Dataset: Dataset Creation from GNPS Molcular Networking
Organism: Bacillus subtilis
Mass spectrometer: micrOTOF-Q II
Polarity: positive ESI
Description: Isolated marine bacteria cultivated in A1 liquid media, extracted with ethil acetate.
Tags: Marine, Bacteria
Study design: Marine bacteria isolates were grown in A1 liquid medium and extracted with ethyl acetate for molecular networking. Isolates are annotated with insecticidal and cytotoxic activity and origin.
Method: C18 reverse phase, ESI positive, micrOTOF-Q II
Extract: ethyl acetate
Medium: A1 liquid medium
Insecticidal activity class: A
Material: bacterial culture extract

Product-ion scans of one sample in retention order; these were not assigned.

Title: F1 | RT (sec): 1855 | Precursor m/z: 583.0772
m/z | Relative
----- | -----
95.083 | 3796
109.100 | 4856
117.092 | 4124
133.084 | 5674
135.083 | 2693
250.816 | 3020
270.038 | 3103
282.276 | 2612
283.258 | 5674
289.230 | 2776
296.326 | 2939
297.311 | 2693
309.200 | 4082
312.319 | 3020
313.321 | 6123
314.308 | 3469
357.337 | 4939
371.211 | 6123
397.246 | 5020
408.256 | 2898
415.255 | 2571
437.233 | 4285
458.293 | 2654
461.257 | 2734
548.602 | 10000
563.525 | 3918
567.455 | 3838
581.480 | 3184

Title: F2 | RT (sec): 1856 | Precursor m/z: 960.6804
m/z | Relative
----- | -----
91.055 | 807
109.102 | 788
121.096 | 826
133.087 | 2289
277.189 | 957
307.259 | 900
309.279 | 10000
309.692 | 957
310.065 | 826
310.273 | 5664
311.309 | 1576
325.282 | 844
333.181 | 769
338.086 | 769
378.265 | 994
380.144 | 900
385.245 | 751
409.328 | 1182
474.315 | 844
489.217 | 863
491.322 | 882
519.421 | 826
565.402 | 900
635.499 | 1032
651.437 | 844
943.612 | 751
944.667 | 1238
960.679 | 3228

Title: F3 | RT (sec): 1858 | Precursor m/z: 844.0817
m/z | Relative
----- | -----
89.055 | 2588
110.056 | 2388
115.073 | 2537
133.080 | 2637
135.078 | 2438
282.203 | 2388
283.260 | 5024
289.202 | 2537
298.848 | 2986
299.727 | 2737
305.222 | 2588
307.259 | 10000
312.305 | 4377
321.733 | 2886
322.269 | 2239
344.108 | 2289
353.237 | 2388
353.433 | 2537
375.195 | 2686
376.235 | 2686
379.783 | 2637
521.394 | 2637
679.445 | 2588
684.659 | 2289
690.559 | 2737
786.521 | 2388
837.574 | 2488
844.073 | 3633

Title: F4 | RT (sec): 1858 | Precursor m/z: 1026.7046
m/z | Relative
----- | -----
89.060 | 443
95.079 | 479
97.060 | 497
101.058 | 418
105.068 | 461
109.138 | 443
111.082 | 418
121.102 | 309
123.112 | 321
133.076 | 667
145.083 | 291
305.249 | 327
307.262 | 10000
308.269 | 1819
309.272 | 1080
312.284 | 418
339.291 | 491
349.280 | 400
352.283 | 485
395.315 | 309
529.419 | 291
545.176 | 309
582.318 | 340
589.489 | 303
627.234 | 346
865.616 | 376
965.200 | 346
1013.760 | 382

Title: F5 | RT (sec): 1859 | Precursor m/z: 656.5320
m/z | Relative
----- | -----
117.091 | 1011
133.080 | 914
255.147 | 1060
273.241 | 9087
280.698 | 995
283.274 | 1109
284.262 | 897
291.249 | 2888
305.250 | 1207
327.209 | 1158
331.284 | 2937
332.276 | 1060
357.140 | 1142
378.379 | 897
383.274 | 1191
389.346 | 1093
390.333 | 1011
411.318 | 1582
447.386 | 930
448.380 | 930
451.335 | 1011
459.284 | 5352
639.484 | 4648
640.474 | 1272
643.465 | 946
647.594 | 865
654.599 | 914
656.531 | 10000

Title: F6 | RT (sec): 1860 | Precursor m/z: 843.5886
m/z | Relative
----- | -----
115.081 | 3572
133.077 | 8701
134.100 | 3506
255.158 | 3052
295.718 | 3052
304.218 | 3118
306.746 | 5063
307.140 | 3118
307.263 | 10000
314.315 | 4934
343.087 | 3118
350.767 | 7466
357.139 | 3701
361.710 | 3442
365.287 | 3442
397.250 | 3767
402.343 | 5195
408.297 | 4609
421.359 | 4221
433.283 | 3052
476.322 | 3376
641.372 | 3376
681.513 | 4351
684.660 | 7661
707.868 | 3960
793.508 | 4480
831.557 | 3506
835.550 | 3118

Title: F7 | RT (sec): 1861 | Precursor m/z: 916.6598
m/z | Relative
----- | -----
123.111 | 1238
135.090 | 1146
147.120 | 1115
155.146 | 1826
270.066 | 1146
284.272 | 1207
294.237 | 991
307.310 | 1517
309.274 | 9658
310.280 | 10000
311.292 | 1177
321.188 | 1146
338.106 | 1022
353.298 | 1053
355.305 | 1703
385.263 | 1083
386.215 | 1332
394.291 | 1177
424.150 | 1238
447.320 | 1053
457.308 | 1362
459.310 | 1146
483.322 | 1517
487.288 | 1022
491.313 | 1207
511.857 | 1300
549.326 | 1022
684.431 | 1300

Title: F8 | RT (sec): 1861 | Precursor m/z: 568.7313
m/z | Relative
----- | -----
95.083 | 247
133.087 | 869
134.085 | 402
296.339 | 305
298.339 | 445
309.193 | 356
311.269 | 235
313.304 | 479
327.210 | 305
357.150 | 716
357.338 | 372
358.143 | 238
371.234 | 567
397.241 | 289
485.280 | 238
489.319 | 204
552.382 | 213
565.614 | 332
566.364 | 451
566.621 | 10000

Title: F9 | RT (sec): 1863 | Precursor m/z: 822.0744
m/z | Relative
----- | -----
99.077 | 4296
117.088 | 5555
133.089 | 10000
265.182 | 6223
269.276 | 3556
283.164 | 4147
307.261 | 5776
308.266 | 7035
309.156 | 3407
314.731 | 3851
323.751 | 4371
333.184 | 5110
342.781 | 3702
343.709 | 3926
351.318 | 4001
395.215 | 3777
402.387 | 4072
415.282 | 3407
415.409 | 3926
423.306 | 3777
424.299 | 4147
441.255 | 4072
514.880 | 4442
679.454 | 3556
680.957 | 4072
736.794 | 3926
810.483 | 3777
814.213 | 3482

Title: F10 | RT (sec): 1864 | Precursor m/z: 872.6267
m/z | Relative
----- | -----
95.077 | 864
97.102 | 988
109.094 | 1555
111.103 | 963
124.085 | 1309
263.079 | 963
288.073 | 864
307.270 | 1309
309.291 | 10000
310.278 | 10000
311.281 | 2839
324.275 | 1013
339.237 | 1037
351.305 | 963
353.206 | 864
379.279 | 1136
409.060 | 1185
416.507 | 1062
441.350 | 1136
463.291 | 1037
497.290 | 864
508.265 | 1062
616.466 | 1111
626.907 | 1581
711.641 | 1013
844.689 | 1407
856.612 | 2173
857.622 | 914

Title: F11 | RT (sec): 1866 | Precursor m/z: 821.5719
m/z | Relative
----- | -----
113.059 | 1597
121.084 | 1198
131.067 | 1198
133.083 | 4589
265.165 | 1298
274.178 | 1238
295.689 | 3074
296.182 | 2595
307.257 | 3353
311.191 | 1337
313.298 | 3472
320.271 | 2276
327.208 | 1537
341.772 | 2294
357.332 | 1417
358.338 | 1457
364.801 | 1337
385.806 | 1616
386.312 | 2315
527.394 | 1257
529.333 | 1477
700.952 | 1358
701.445 | 1277
806.624 | 1896
813.076 | 3053
813.555 | 7906
814.063 | 2315
821.564 | 10000

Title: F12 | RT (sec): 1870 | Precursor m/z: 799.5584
m/z | Relative
----- | -----
116.053 | 3059
117.090 | 864
133.089 | 1376
134.082 | 434
264.062 | 355
269.285 | 505
307.261 | 556
311.191 | 347
313.316 | 753
317.708 | 363
339.711 | 347
342.278 | 469
357.337 | 1298
358.336 | 367
364.289 | 509
393.204 | 10000
394.201 | 1144
408.322 | 477
415.195 | 1151
416.190 | 465
580.313 | 1061
679.438 | 497
738.441 | 347
783.559 | 434
791.043 | 844
791.555 | 1407
792.050 | 856
799.557 | 3186

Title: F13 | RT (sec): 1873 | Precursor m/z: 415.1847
m/z | Relative
----- | -----
93.058 | 295
116.053 | 916
123.073 | 231
133.105 | 231
136.059 | 291
259.283 | 246
270.035 | 261
271.191 | 325
273.151 | 222
288.102 | 222
290.089 | 281
292.191 | 197
293.207 | 384
295.225 | 1571
300.139 | 1177
302.099 | 1782
303.196 | 212
343.231 | 207
347.292 | 197
363.288 | 202
365.302 | 394
367.294 | 517
371.146 | 212
372.194 | 241
373.157 | 207
401.303 | 202
413.325 | 443
415.183 | 10000

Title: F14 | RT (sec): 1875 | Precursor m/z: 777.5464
m/z | Relative
----- | -----
111.117 | 800
117.090 | 1888
133.086 | 1953
267.169 | 576
283.183 | 602
295.701 | 916
300.227 | 934
307.264 | 1312
309.192 | 826
311.289 | 890
313.305 | 3674
314.310 | 1575
319.755 | 1018
327.203 | 839
341.771 | 2087
342.275 | 1044
350.141 | 871
357.337 | 1979
358.333 | 890
363.776 | 634
364.300 | 845
385.797 | 685
397.240 | 954
529.338 | 595
769.019 | 3118
769.524 | 2708
770.033 | 2042
777.545 | 10000

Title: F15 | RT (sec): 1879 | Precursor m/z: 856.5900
m/z | Relative
----- | -----
95.082 | 4856
126.055 | 5238
133.088 | 10000
271.222 | 5142
283.188 | 3904
294.279 | 4380
307.273 | 5524
309.181 | 3810
318.200 | 4286
339.326 | 4190
351.116 | 4190
353.252 | 5142
368.232 | 4286
395.421 | 5142
419.821 | 5238
424.320 | 4096
437.308 | 4096
482.494 | 4572
526.263 | 4856
558.311 | 3810
560.361 | 5048
560.850 | 4286
581.405 | 5048
777.534 | 4286
849.070 | 7620
849.389 | 4666
849.609 | 4666
856.594 | 6476

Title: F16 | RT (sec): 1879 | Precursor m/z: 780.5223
m/z | Relative
----- | -----
113.057 | 1125
117.090 | 1617
133.082 | 1054
279.241 | 1265
285.699 | 1002
292.717 | 2934
293.218 | 1617
298.056 | 931
298.189 | 1371
306.247 | 1037
308.703 | 1002
309.279 | 10000
310.302 | 1423
314.723 | 2442
324.220 | 1020
327.204 | 1213
336.732 | 1002
358.769 | 1301
367.345 | 949
391.367 | 1037
408.227 | 1020
439.306 | 949
475.296 | 966
477.997 | 984
575.410 | 966
675.446 | 1090
767.549 | 2670
772.013 | 1687

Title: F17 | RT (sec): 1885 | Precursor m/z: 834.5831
m/z | Relative
----- | -----
95.079 | 7527
109.098 | 5739
117.086 | 10000
121.098 | 3458
133.093 | 5124
285.237 | 3827
296.695 | 3763
307.153 | 3394
309.194 | 4815
313.204 | 6915
320.211 | 4197
327.204 | 6297
329.252 | 3703
339.324 | 5124
340.329 | 5739
353.206 | 5060
376.818 | 3333
377.797 | 3271
402.280 | 4321
421.313 | 4506
441.270 | 4382
515.392 | 3333
602.448 | 4751
655.052 | 3458
731.827 | 3333
818.594 | 4257
826.042 | 4442
827.074 | 5000

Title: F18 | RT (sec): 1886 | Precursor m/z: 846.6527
m/z | Relative
----- | -----
95.084 | 948
107.087 | 1107
111.091 | 1008
117.071 | 1423
125.016 | 948
133.106 | 1383
265.167 | 1067
276.207 | 1087
276.699 | 988
285.215 | 909
316.124 | 1284
331.251 | 1087
349.773 | 1344
350.780 | 988
351.767 | 969
379.779 | 1699
395.294 | 1265
418.330 | 948
423.295 | 1226
500.326 | 1324
507.847 | 1028
597.999 | 1008
628.488 | 948
646.477 | 1146
829.644 | 1186
830.614 | 2155
831.606 | 2747
846.645 | 10000

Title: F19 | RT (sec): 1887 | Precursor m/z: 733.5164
m/z | Relative
----- | -----
117.092 | 840
133.084 | 3201
265.162 | 472
295.690 | 718
309.191 | 841
313.310 | 1620
314.313 | 488
317.697 | 574
319.768 | 623
341.775 | 1179
353.216 | 686
357.334 | 1610
358.338 | 465
363.788 | 1187
364.290 | 493
385.799 | 861
415.252 | 449
441.281 | 536
591.531 | 3433
592.535 | 1616
593.541 | 439
612.883 | 570
613.384 | 770
725.000 | 3450
725.508 | 2876
726.012 | 1946
726.499 | 465
733.513 | 10000

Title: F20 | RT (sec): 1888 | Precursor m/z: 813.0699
m/z | Relative
----- | -----
89.052 | 3264
117.098 | 4350
133.088 | 10000
265.169 | 2845
302.197 | 2427
307.268 | 3680
309.191 | 3430
339.326 | 4813
340.323 | 3095
346.268 | 2553
353.213 | 3639
360.746 | 2762
377.296 | 2636
393.219 | 3347
397.244 | 3430
398.816 | 3599
411.304 | 2427
459.291 | 2384
487.343 | 3095
523.277 | 2636
531.325 | 2468
621.441 | 2468
767.498 | 2384
795.535 | 3473
796.547 | 4350
805.049 | 7238
806.051 | 2427
807.025 | 2636

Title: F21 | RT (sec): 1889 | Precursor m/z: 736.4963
m/z | Relative
----- | -----
117.097 | 842
133.086 | 5215
134.088 | 684
274.178 | 814
295.690 | 1127
309.193 | 1274
309.263 | 789
313.308 | 1995
314.310 | 1116
319.763 | 750
341.773 | 1281
353.217 | 831
357.334 | 1853
363.778 | 848
592.528 | 1061
593.544 | 771
723.522 | 763
725.001 | 2410
725.505 | 4595
725.998 | 1768
726.508 | 974
727.993 | 684
733.513 | 5825
733.816 | 903
734.018 | 10000
734.521 | 6182
734.826 | 862
736.495 | 3787

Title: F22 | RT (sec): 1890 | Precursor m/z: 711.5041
m/z | Relative
----- | -----
117.089 | 1200
133.084 | 2202
265.167 | 1781
295.692 | 1621
307.253 | 1647
309.213 | 1085
313.309 | 5112
314.318 | 1672
319.771 | 938
339.714 | 792
341.767 | 2042
342.282 | 1027
353.220 | 1506
357.341 | 2922
363.782 | 1831
367.355 | 766
385.822 | 709
386.309 | 728
397.240 | 1117
485.292 | 983
529.302 | 772
551.433 | 964
590.864 | 734
591.864 | 792
702.986 | 2278
703.495 | 2157
704.007 | 1193
711.503 | 10000

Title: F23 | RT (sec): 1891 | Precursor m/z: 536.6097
m/z | Relative
----- | -----
97.093 | 61
117.087 | 84
270.325 | 86
282.313 | 131
283.258 | 280
284.323 | 400
285.331 | 129
296.326 | 138
298.346 | 685
299.342 | 106
312.365 | 89
519.444 | 91
533.596 | 56
534.331 | 79
534.594 | 1293
536.611 | 10000

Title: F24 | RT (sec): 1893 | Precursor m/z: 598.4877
m/z | Relative
----- | -----
105.075 | 71
111.114 | 72
117.094 | 110
131.102 | 90
133.087 | 51
257.250 | 54
283.175 | 52
301.274 | 753
302.276 | 126
303.281 | 54
307.211 | 61
323.211 | 136
345.298 | 118
389.317 | 55
411.365 | 1112
412.364 | 346
415.247 | 71
451.371 | 190
452.353 | 92
491.392 | 263
492.389 | 71
581.459 | 202
582.458 | 73
598.488 | 10000

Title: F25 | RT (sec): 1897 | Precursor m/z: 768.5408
m/z | Relative
----- | -----
89.056 | 423
97.096 | 596
109.101 | 453
111.115 | 691
117.094 | 421
133.084 | 1591
265.169 | 732
295.693 | 788
309.204 | 392
317.699 | 464
339.325 | 1508
340.323 | 606
353.224 | 533
354.779 | 494
371.222 | 416
376.800 | 635
383.351 | 922
384.354 | 521
559.462 | 472
634.881 | 450
635.395 | 667
760.018 | 2715
760.519 | 3062
761.027 | 1622
761.532 | 647
762.490 | 521
766.516 | 440
768.537 | 10000

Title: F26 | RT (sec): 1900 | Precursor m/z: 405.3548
m/z | Relative
----- | -----
95.083 | 4695
97.108 | 3673
99.111 | 4184
105.065 | 4287
111.021 | 5202
133.082 | 3265
146.091 | 816
185.078 | 4794
263.152 | 1530
270.020 | 2653
270.295 | 1939
281.250 | 3879
283.271 | 2755
283.850 | 1020
297.257 | 3776
299.253 | 10000
313.213 | 2347
321.184 | 5408
335.244 | 3061
348.219 | 1326
365.232 | 2653
377.314 | 2040
385.862 | 1735
386.990 | 816
389.270 | 2551
403.234 | 5611
403.405 | 6121

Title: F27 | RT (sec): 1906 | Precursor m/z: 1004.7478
m/z | Relative
----- | -----
104.103 | 120
115.073 | 932
116.076 | 123
117.095 | 112
273.190 | 158
307.265 | 526
309.268 | 101
323.247 | 99
349.245 | 101
352.276 | 112
389.304 | 104
407.303 | 302
415.230 | 123
447.340 | 104
466.362 | 104
480.376 | 147
518.366 | 115
599.393 | 104
609.233 | 107
639.457 | 115
645.955 | 107
767.478 | 117
817.602 | 109
835.071 | 107
898.063 | 112
987.755 | 232
989.728 | 222
1004.745 | 10000

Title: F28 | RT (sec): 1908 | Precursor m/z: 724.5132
m/z | Relative
----- | -----
95.082 | 613
97.098 | 654
109.101 | 1123
111.117 | 880
117.090 | 1439
133.085 | 3149
265.166 | 891
274.179 | 747
295.298 | 582
295.692 | 1004
309.187 | 832
327.203 | 530
339.323 | 2374
340.330 | 458
353.215 | 634
354.782 | 766
376.795 | 1062
383.356 | 1433
384.352 | 712
397.243 | 576
590.865 | 886
591.361 | 620
715.998 | 4521
716.498 | 3220
717.007 | 1550
717.492 | 626
718.460 | 516
724.509 | 10000

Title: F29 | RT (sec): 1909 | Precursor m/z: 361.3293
m/z | Relative
----- | -----
91.052 | 2671
108.044 | 5420
111.111 | 1908
116.057 | 3130
118.971 | 1450
121.032 | 1069
127.137 | 611
131.102 | 4961
145.884 | 992
223.021 | 992
267.213 | 3359
307.099 | 2367
315.298 | 2443
315.948 | 916
318.135 | 10000
325.342 | 2900
326.212 | 3589
331.125 | 2520
331.241 | 3511
341.274 | 2061
341.738 | 1755
343.255 | 2520
345.181 | 2671
345.305 | 2061
345.873 | 1527
347.306 | 2595
358.930 | 611
359.250 | 6792

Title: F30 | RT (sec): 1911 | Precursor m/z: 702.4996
m/z | Relative
----- | -----
109.100 | 691
111.116 | 1410
117.091 | 1908
133.085 | 3970
265.171 | 1931
295.298 | 699
295.690 | 1998
296.191 | 627
309.189 | 2234
327.202 | 714
339.327 | 2617
353.216 | 1267
354.787 | 1108
355.279 | 711
371.232 | 988
376.793 | 1293
383.353 | 2340
397.232 | 743
441.269 | 634
568.860 | 1005
569.351 | 1060
693.983 | 3997
694.484 | 4392
694.994 | 1494
695.499 | 748
696.456 | 1125
700.545 | 1833
702.502 | 10000
